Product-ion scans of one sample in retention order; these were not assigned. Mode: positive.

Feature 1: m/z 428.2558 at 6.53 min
strong (>30%): 333.131 365.157 375.178 379.136 393.151 393.190 428.255
medium (5-30%): 109.065 131.086 145.101 149.096 203.107 215.107 245.117 259.133 273.111 287.126 301.105 301.142 305.136 315.121 315.157 319.116 319.152 329.173 333.168 343.152 347.146 347.184 351.142 361.126 361.163 375.140 379.175 392.280 411.159

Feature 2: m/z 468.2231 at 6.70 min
strong (>30%): 93.070 99.044 109.065 131.086 133.101 149.096 161.096 184.074 295.133 309.149 313.143 327.160 355.154 369.169 373.165 387.181 391.179 397.206 401.162 405.196 415.169 415.215 419.177 433.186 451.201
medium (5-30%): 95.049 107.086 119.086 121.101 145.101 155.070 209.117 299.128 341.175 369.206 383.148

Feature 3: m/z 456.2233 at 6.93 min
strong (>30%): 95.049 107.086 133.101 173.096 181.086 283.133 297.149 301.144 315.123 315.159 325.144 329.138 343.154 347.149 357.170 361.128 361.165 371.149 375.180 379.178 389.160 393.145 393.197 403.172 407.175 421.186 439.199 456.219
medium (5-30%): 93.070 109.065 123.081 177.091 287.128 329.175 375.142 407.131

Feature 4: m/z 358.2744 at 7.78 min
strong (>30%): 358.274
medium (5-30%): 81.070 93.070 95.049 95.086 105.070 107.086 109.102 119.086 121.101 123.080 131.086 133.101 145.102 147.117 149.096 155.107 157.101 161.097 163.112 175.112 189.091 193.122 203.107 231.102 249.112 263.129 281.139 291.123 291.159 295.154 305.174 309.133 323.148 323.185 341.161

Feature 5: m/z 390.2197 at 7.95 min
strong (>30%): 390.222
medium (5-30%): 91.054 93.070 95.086 105.070 107.086 109.065 119.086 121.101 131.086 149.096 355.154 355.192 373.166 373.203
weak (<5%): 81.070 83.050 95.049 99.044 121.065 123.081 133.101 135.081 145.101 157.102 159.117 161.096 173.095 175.112 177.092 187.112 189.092 203.107 309.185 327.160 337.181

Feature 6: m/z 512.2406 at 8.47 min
strong (>30%): 79.054 81.070 91.054 93.070 95.049 95.086 97.065 99.044 105.070 107.086 109.065 117.070 119.086 121.065 123.081 131.086 133.101 135.081 143.086 145.101 147.081 149.096 151.112 153.091 157.102 159.081 159.117 161.096 163.112 173.097 187.112 189.091 191.107 205.123 207.101 477.203

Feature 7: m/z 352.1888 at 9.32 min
strong (>30%): 81.070 91.054 93.070 95.086 97.065 105.070 107.086 109.101 119.086 121.101 131.086 133.102 145.101 149.096 153.055 157.101 159.117 169.101 173.096 173.133 187.112 197.133 205.123 209.117 225.128 243.139 257.154 275.164 285.149 289.180 299.201 303.160 317.175 317.212 335.185
medium (5-30%): 171.117

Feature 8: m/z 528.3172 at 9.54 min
strong (>30%): 79.054 81.070 91.054 93.070 95.049 95.086 104.107 105.070 107.086 109.065 109.101 119.086 121.065 121.101 131.086 133.101 135.081 135.117 145.101 147.117 149.096 157.102 159.117 161.133 171.117 173.133 183.116 184.074 215.180 239.181 257.191 492.335 528.313
medium (5-30%): 151.112 197.133 223.131

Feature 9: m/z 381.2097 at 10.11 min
strong (>30%): 79.054 81.070 91.054 93.070 95.086 99.044 101.060 105.070 107.086 109.101 119.086 121.065 121.101 123.081 131.071 131.086 133.101 135.080 137.097 145.101 149.096 157.102 159.117 161.096 163.076 171.117 175.112 177.091 181.086 187.112 271.170 295.171 313.179 345.206 345.243 381.205

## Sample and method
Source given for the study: Ocean Environmental Samples
Instrument: Q Exactive
Method: Q Exactive
Setting: ocean, CCE P2107 cruise
Study: 220420 CCEP2107JA EnvMetabOrbi
Keywords: Ocean
